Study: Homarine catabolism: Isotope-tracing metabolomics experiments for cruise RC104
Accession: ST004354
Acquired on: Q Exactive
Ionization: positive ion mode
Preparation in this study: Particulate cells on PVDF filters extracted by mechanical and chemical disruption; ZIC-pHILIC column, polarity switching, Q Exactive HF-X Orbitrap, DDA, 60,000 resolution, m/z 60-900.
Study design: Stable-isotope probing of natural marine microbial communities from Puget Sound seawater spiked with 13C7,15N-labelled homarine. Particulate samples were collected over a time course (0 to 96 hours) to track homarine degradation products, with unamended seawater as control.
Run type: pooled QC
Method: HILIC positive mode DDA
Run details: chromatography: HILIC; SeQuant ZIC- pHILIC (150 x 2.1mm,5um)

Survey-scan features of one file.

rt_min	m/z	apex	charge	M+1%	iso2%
2.16	332.217	1.9e4	-	-	-
2.16	159.149	1.9e4	-	-	-
2.16	679.511	1.8e4	-	-	-
2.16	469.338	1.7e4	-	-	-
2.16	78.956	1.7e4	-	-	-
2.16	125.096	1.6e4	-	-	-
2.16	145.133	1.5e4	-	-	-
2.16	140.107	1.3e4	-	-	-
2.16	220.169	1.2e4	-	-	-
2.16	534.290	1.2e4	-	-	-
2.16	128.071	1.2e4	-	-	-
2.16	116.126	8.4e3	-	-	-
2.18	307.117	4.6e4	-	-	-
2.18	324.165	4.3e4	-	-	-
2.18	357.285	1.9e4	-	-	-
2.18	329.120	1.8e4	-	-	-
2.18	157.133	1.8e4	-	-	-
2.18	97.040	1.3e4	-	-	-
2.18	371.326	1.3e4	-	-	-
2.18	368.191	1.2e4	-	-	-
2.18	391.208	1.2e4	-	-	-
2.18	187.126	7.9e3	-	-	-
2.20	158.092	1.5e4	-	-	-
2.20	234.170	1.1e4	-	-	-
2.20	94.547	1.1e4	-	-	-
2.20	104.037	1.1e4	-	-	-
2.23	385.317	1.9e4	-	-	-
2.23	213.146	1.5e4	-	-	-
2.23	400.243	1.2e4	-	-	-
2.23	74.061	1.2e4	-	-	-
2.23	498.400	9.0e3	-	-	-
2.25	288.144	3.0e4	-	-	-
2.25	101.079	2.8e4	-	-	-
2.25	260.112	1.7e4	-	-	-
2.25	67.042	1.5e4	-	-	-
2.27	217.154	4.5e4	-	-	-
2.27	282.154	4.0e4	-	-	-
2.27	283.138	3.3e4	-	-	-
2.27	357.238	3.1e4	-	-	-
2.27	286.212	3.0e4	-	-	-
2.27	321.167	2.3e4	-	-	-
2.27	437.312	2.2e4	-	-	-
2.27	275.112	2.1e4	-	-	-
2.27	199.040	2.0e4	-	-	-
2.27	263.164	1.7e4	-	-	-
2.27	249.126	1.5e4	-	-	-
2.27	201.112	1.5e4	-	-	-
2.27	294.206	1.2e4	-	-	-
2.27	536.165	1.1e4	-	-	-
2.27	352.248	1.1e4	-	-	-
2.30	261.217	4.3e4	-	-	-
2.30	264.144	3.6e4	-	-	-
2.30	264.180	2.5e4	-	-	-
2.30	211.096	2.4e4	-	-	-
2.30	365.195	2.4e4	-	-	-
2.30	351.216	1.9e4	-	-	-
2.30	170.154	1.6e4	-	-	-
2.30	228.232	1.5e4	-	-	-
2.32	124.076	3.9e4	-	-	-
2.32	263.139	2.0e4	-	-	-
2.32	236.149	1.4e4	-	-	-
2.32	108.058	9.0e3	-	-	-
2.35	382.170	4.1e4	-	-	-
2.35	102.092	3.8e4	-	-	-
2.35	155.106	3.5e4	-	-	-
2.35	335.133	3.2e4	-	-	-
2.35	343.197	3.0e4	-	-	-
2.35	288.191	2.2e4	-	-	-
2.35	258.170	2.0e4	-	-	-
2.37	100.112	4.4e4	-	-	-
2.37	398.201	3.9e4	-	-	-
2.37	298.139	3.7e4	-	-	-
2.37	120.081	3.5e4	-	-	-
2.37	356.254	3.4e4	-	-	-
2.37	209.165	3.3e4	-	-	-
2.37	359.228	3.0e4	-	-	-
2.37	222.133	2.5e4	-	-	-
2.37	306.154	2.4e4	-	-	-
2.37	95.049	2.4e4	-	-	-
2.37	438.295	2.3e4	-	-	-
2.37	318.202	2.2e4	-	-	-
2.37	141.091	1.7e4	-	-	-
2.37	430.279	1.7e4	-	-	-
2.37	111.081	1.5e4	-	-	-
2.38	281.123	5.1e4	-	-	-
2.38	293.170	4.8e4	-	-	-
2.38	166.086	4.8e4	-	-	-
2.38	272.196	4.7e4	-	-	-
2.38	285.228	4.7e4	-	-	-
2.38	169.086	4.7e4	-	-	-
2.38	274.176	4.3e4	-	-	-
2.38	123.080	4.2e4	-	-	-
2.38	334.222	4.2e4	-	-	-
2.38	274.164	4.1e4	-	-	-
2.38	402.248	3.9e4	-	-	-
2.38	362.253	3.7e4	-	-	-
2.38	598.417	3.6e4	-	-	-
2.38	230.138	3.5e4	-	-	-
2.38	322.185	3.5e4	-	-	-
2.38	278.159	3.4e4	-	-	-
2.38	86.097	3.4e4	-	-	-
2.38	274.128	3.3e4	-	-	-
2.38	279.137	3.2e4	-	-	-
2.38	129.055	3.2e4	-	-	-
2.38	360.237	3.2e4	-	-	-
2.38	415.157	3.1e4	-	-	-
2.38	187.096	3.0e4	-	-	-
2.38	400.232	3.0e4	-	-	-
2.38	416.227	2.9e4	-	-	-
2.38	457.338	2.8e4	-	-	-
2.38	139.075	2.8e4	-	-	-
2.38	294.154	2.7e4	-	-	-
2.38	105.070	2.7e4	-	-	-
2.38	358.222	2.7e4	-	-	-
2.38	113.060	2.6e4	-	-	-
2.38	315.166	2.5e4	-	-	-
2.38	290.207	2.5e4	-	-	-
2.38	444.258	2.5e4	-	-	-
2.38	304.186	2.4e4	-	-	-
2.38	402.211	2.4e4	-	-	-
2.38	180.102	2.4e4	-	-	-
2.38	218.138	2.3e4	-	-	-
2.38	93.070	2.2e4	-	-	-
2.38	147.080	2.1e4	-	-	-
2.38	181.086	2.1e4	-	-	-
2.38	226.143	2.0e4	-	-	-
2.38	182.117	2.0e4	-	-	-
2.38	121.101	2.0e4	-	-	-
2.38	418.243	2.0e4	-	-	-
2.38	277.128	2.0e4	-	-	-
2.38	248.149	1.9e4	-	-	-
2.38	316.175	1.8e4	-	-	-
2.38	212.128	1.8e4	-	-	-
2.38	352.159	1.8e4	-	-	-
2.38	332.206	1.8e4	-	-	-
2.38	200.128	1.7e4	-	-	-
2.38	376.232	1.7e4	-	-	-
2.38	135.080	1.7e4	-	-	-
2.38	454.227	1.7e4	-	-	-
2.38	198.052	1.6e4	-	-	-
2.38	177.054	1.6e4	-	-	-
2.38	244.118	1.5e4	-	-	-
2.38	126.091	1.3e4	-	-	-
2.40	152.070	5.3e4	-	-	-
2.40	243.170	5.2e4	-	-	-
2.40	219.122	4.6e4	-	-	-
2.40	84.058	4.5e4	-	-	-
2.40	83.050	4.4e4	-	-	-
2.40	254.159	3.9e4	-	-	-
2.40	272.170	3.8e4	-	-	-
2.40	328.159	3.8e4	-	-	-
2.40	186.112	3.7e4	-	-	-
2.40	229.070	3.6e4	-	-	-
2.40	88.040	3.5e4	-	-	-
2.40	326.180	3.5e4	-	-	-
2.40	215.139	3.4e4	-	-	-
2.40	213.112	3.3e4	-	-	-
2.40	354.175	3.3e4	-	-	-
2.40	374.217	3.3e4	-	-	-
2.40	144.102	3.2e4	-	-	-
2.40	117.055	3.2e4	-	-	-
2.40	276.180	3.1e4	-	-	-
2.40	318.191	2.9e4	-	-	-
2.40	126.055	2.7e4	-	-	-
2.40	223.107	2.6e4	-	-	-
2.40	181.026	2.4e4	-	-	-
2.40	132.065	2.3e4	-	-	-
2.40	127.087	2.3e4	-	-	-
2.40	152.107	2.2e4	-	-	-
2.40	258.133	2.2e4	-	-	-
2.40	330.190	2.1e4	-	-	-
2.40	172.097	2.1e4	-	-	-
2.40	208.108	2.1e4	-	-	-
2.40	228.123	1.9e4	-	-	-
2.40	412.217	1.9e4	-	-	-
2.40	446.259	1.8e4	-	-	-
2.40	165.091	1.8e4	-	-	-
2.40	140.010	1.7e4	-	-	-
2.40	60.045	1.7e4	-	-	-
2.40	214.143	1.7e4	-	-	-
2.40	112.076	1.6e4	-	-	-
2.40	210.112	1.6e4	-	-	-
2.40	171.101	1.6e4	-	-	-
2.40	216.123	1.6e4	-	-	-
2.40	158.081	1.6e4	-	-	-
2.40	198.112	1.5e4	-	-	-
2.40	98.060	1.3e4	-	-	-
2.40	245.149	1.2e4	-	-	-
2.40	318.154	1.2e4	-	-	-
2.42	385.146	4.6e4	-	-	-
2.42	180.044	4.0e4	-	-	-
2.42	156.102	3.9e4	-	-	-
2.42	60.064	3.7e4	-	-	-
2.42	122.547	3.2e4	-	-	-
2.42	125.071	2.5e4	-	-	-
2.42	142.086	2.4e4	-	-	-
2.42	313.175	2.2e4	-	-	-
2.42	131.118	2.1e4	-	-	-
2.42	193.133	2.0e4	-	-	-
2.42	154.086	2.0e4	-	-	-
2.42	94.547	1.9e4	-	-	-
2.42	298.185	1.9e4	-	-	-
2.42	145.097	1.7e4	-	-	-
2.42	125.096	1.4e4	-	-	-
2.42	98.072	1.3e4	-	-	-
2.45	165.067	4.8e4	-	-	-
2.45	97.992	4.3e4	-	-	-
2.45	125.038	4.2e4	-	-	-
2.45	124.041	3.8e4	-	-	-
2.45	315.300	2.7e4	-	-	-
2.45	417.172	2.5e4	-	-	-
2.45	159.113	2.3e4	-	-	-
2.45	138.055	1.7e4	-	-	-
2.45	211.107	1.4e4	-	-	-
2.47	111.055	4.5e4	-	-	-
2.47	166.046	2.7e4	-	-	-
2.47	270.154	2.5e4	-	-	-
2.47	148.097	1.6e4	-	-	-
2.50	124.112	2.4e4	-	-	-
2.50	122.006	2.1e4	-	-	-
2.50	302.170	1.0e4	-	-	-
2.50	163.033	9.1e3	-	-	-
2.52	258.181	2.5e4	-	-	-
2.54	250.051	3.1e4	-	-	-
2.54	298.096	2.4e4	-	-	-
2.54	162.984	9.8e3	-	-	-
2.54	216.095	8.6e3	-	-	-
2.54	148.039	8.5e3	-	-	-
2.57	215.088	1.0e4	-	-	-
2.57	318.112	9.0e3	-	-	-
2.57	169.097	8.3e3	-	-	-
2.57	237.196	7.8e3	-	-	-
2.59	275.091	9.8e3	-	-	-
2.62	228.144	2.0e4	-	-	-
2.62	213.094	1.1e4	-	-	-
2.62	142.052	9.5e3	-	-	-
2.64	139.086	2.2e4	-	-	-
2.64	113.071	1.4e4	-	-	-
2.64	181.170	8.5e3	-	-	-
2.64	136.021	8.0e3	-	-	-
2.66	210.133	2.9e4	-	-	-
2.66	212.032	8.3e3	-	-	-
2.69	165.040	1.4e4	-	-	-
2.69	256.059	8.4e3	-	-	-
2.69	215.087	7.5e3	-	-	-
2.71	225.159	3.6e4	-	-	-
2.71	83.066	1.4e4	-	-	-
2.71	288.228	1.1e4	-	-	-
2.71	193.107	9.3e3	-	-	-
2.74	175.096	3.6e4	-	-	-
2.74	89.071	2.9e4	-	-	-
2.76	144.927	3.0e4	-	-	-
2.76	120.972	1.4e4	-	-	-
2.76	186.944	1.3e4	-	-	-
2.79	87.045	1.3e4	-	-	-
2.81	124.059	1.1e4	-	-	-
2.86	79.022	2.7e4	-	-	-
2.86	202.216	8.6e3	-	-	-
2.88	124.041	2.3e4	-	-	-
2.88	185.103	1.8e4	-	-	-
2.88	194.092	8.3e3	-	-	-
2.91	167.093	1.5e4	-	-	-
2.91	170.970	1.0e4	-	-	-
2.91	316.188	8.9e3	-	-	-
2.93	99.056	3.2e4	-	-	-
2.93	124.097	1.8e4	-	-	-
2.93	106.972	9.6e3	-	-	-
2.93	215.088	8.4e3	-	-	-
2.93	213.094	7.5e3	-	-	-
2.96	158.096	9.1e3	-	-	-
2.98	149.071	1.1e4	-	-	-
2.98	131.090	7.8e3	-	-	-
3.01	166.097	2.3e4	-	-	-
3.03	167.081	9.1e3	-	-	-
3.06	148.097	2.4e4	-	-	-
3.06	210.079	8.5e3	-	-	-
3.13	168.946	7.9e3	-	-	-
3.18	246.036	1.1e4	-	-	-
3.25	155.034	9.6e3	-	-	-
3.38	84.058	3.7e4	-	-	-
3.38	153.102	1.3e4	-	-	-
3.40	87.056	4.0e4	-	-	-
3.42	334.069	1.5e4	-	-	-
3.42	289.011	1.3e4	-	-	-
3.42	171.121	8.2e3	-	-	-
3.42	132.056	7.9e3	-	-	-
3.45	332.071	1.6e4	-	-	-
3.45	287.013	1.6e4	-	-	-
3.45	125.096	9.3e3	-	-	-
3.47	270.154	1.5e4	-	-	-
3.47	126.066	1.2e4	-	-	-
3.47	253.128	1.2e4	-	-	-
3.47	153.091	8.3e3	-	-	-
3.50	84.058	4.1e4	-	-	-
3.50	134.081	1.5e4	-	-	-
3.50	192.123	1.2e4	-	-	-
3.50	215.089	8.8e3	-	-	-
3.50	304.040	8.1e3	-	-	-
3.50	136.971	7.8e3	-	-	-
3.52	82.066	1.5e4	-	-	-
3.52	148.097	1.3e4	-	-	-
3.55	74.061	1.9e4	-	-	-
3.55	279.045	1.3e4	-	-	-
3.55	306.181	9.3e3	-	-	-
3.55	216.096	8.6e3	-	-	-
3.57	142.097	1.5e4	-	-	-
3.57	396.394	7.7e3	-	-	-
3.60	223.117	2.0e4	-	-	-
3.60	143.154	1.5e4	-	-	-
3.62	221.095	1.0e4	-	-	-
3.62	171.099	7.5e3	-	-	-
3.65	93.045	5.1e4	-	-	-
3.65	122.043	3.1e4	-	-	-
3.67	205.107	1.4e4	-	-	-
3.69	141.066	1.5e4	-	-	-
3.74	166.107	1.1e4	-	-	-
3.79	151.116	4.2e4	-	-	-
3.79	84.058	3.8e4	-	-	-
3.79	227.139	1.1e4	-	-	-
3.82	189.123	5.0e4	1	13	-
3.82	253.106	2.0e4	-	-	-
3.82	215.089	1.1e4	-	-	-
3.82	178.072	8.9e3	-	-	-
3.84	372.249	2.8e4	1	19	-
3.84	176.092	1.7e4	-	-	-
3.84	125.036	1.6e4	-	-	-
3.84	211.107	1.2e4	-	-	-
3.84	128.046	1.1e4	-	-	-
3.84	140.082	8.1e3	-	-	-
3.84	246.242	7.7e3	-	-	-
3.87	127.049	1.2e4	-	-	-
3.89	165.068	2.5e4	-	-	-
3.89	83.056	1.8e4	-	-	-
3.89	253.118	1.2e4	-	-	-
3.89	347.305	7.8e3	-	-	-
3.89	137.059	7.6e3	-	-	-
3.91	128.071	4.3e4	-	-	-
3.91	190.155	9.4e3	-	-	-
3.91	156.954	9.3e3	-	-	-
3.94	111.044	2.6e4	-	-	-
3.96	290.170	1.1e4	-	-	-
4.03	219.134	4.4e4	-	-	-
4.03	211.107	9.3e3	-	-	-
4.03	400.244	8.2e3	-	-	-
4.06	214.064	4.8e4	-	-	-
4.06	84.058	3.9e4	-	-	-
4.06	246.054	1.6e4	-	-	-
4.06	223.107	9.4e3	-	-	-
4.08	217.107	1.3e4	-	-	-
4.13	213.094	9.1e3	-	-	-
4.13	121.089	7.9e3	-	-	-
4.21	84.058	3.8e4	-	-	-
4.21	260.160	2.5e4	-	-	-
4.21	276.107	1.3e4	-	-	-
4.23	235.165	8.8e3	-	-	-
4.23	211.107	7.7e3	-	-	-
4.25	194.067	1.2e4	-	-	-
4.25	199.111	1.2e4	-	-	-
4.25	170.129	8.1e3	-	-	-
4.28	65.027	8.2e3	-	-	-
4.30	176.035	8.0e3	-	-	-
4.33	226.129	4.1e4	-	-	-
4.35	83.056	2.0e4	-	-	-
4.35	155.067	8.3e3	-	-	-
4.43	165.068	2.3e4	-	-	-
4.48	84.058	4.3e4	-	-	-
4.48	117.102	1.6e4	-	-	-
4.48	94.547	1.2e4	-	-	-
4.48	89.079	9.9e3	-	-	-
4.48	400.887	9.5e3	-	-	-
4.52	258.170	1.2e4	-	-	-
4.55	202.216	1.0e4	-	-	-
4.57	78.956	1.7e4	-	-	-
4.57	146.081	1.2e4	-	-	-
4.57	217.107	7.9e3	-	-	-
4.60	99.056	2.0e4	-	-	-
4.62	141.088	2.0e4	-	-	-
4.62	332.185	1.1e4	-	-	-
4.65	137.068	2.7e4	-	-	-
4.65	149.071	9.9e3	-	-	-
4.65	219.170	8.2e3	-	-	-
4.65	181.163	7.9e3	-	-	-
4.67	188.957	4.6e4	-	-	-
4.67	190.957	4.2e4	-	-	-
4.67	380.191	2.2e4	-	-	-
4.67	231.085	9.4e3	-	-	-
4.67	212.074	7.8e3	-	-	-
4.70	112.062	2.2e4	-	-	-
4.72	213.146	9.2e3	-	-	-
4.72	385.146	8.7e3	-	-	-
4.72	147.959	8.2e3	-	-	-
4.75	408.222	2.7e4	-	-	-
4.77	270.110	8.4e3	-	-	-
4.82	84.058	4.3e4	-	-	-
4.82	108.058	9.7e3	-	-	-
4.82	168.069	7.8e3	-	-	-
4.85	94.547	1.1e4	-	-	-
4.87	120.102	3.8e4	-	-	-
4.87	270.104	2.2e4	-	-	-
4.87	232.154	1.7e4	-	-	-
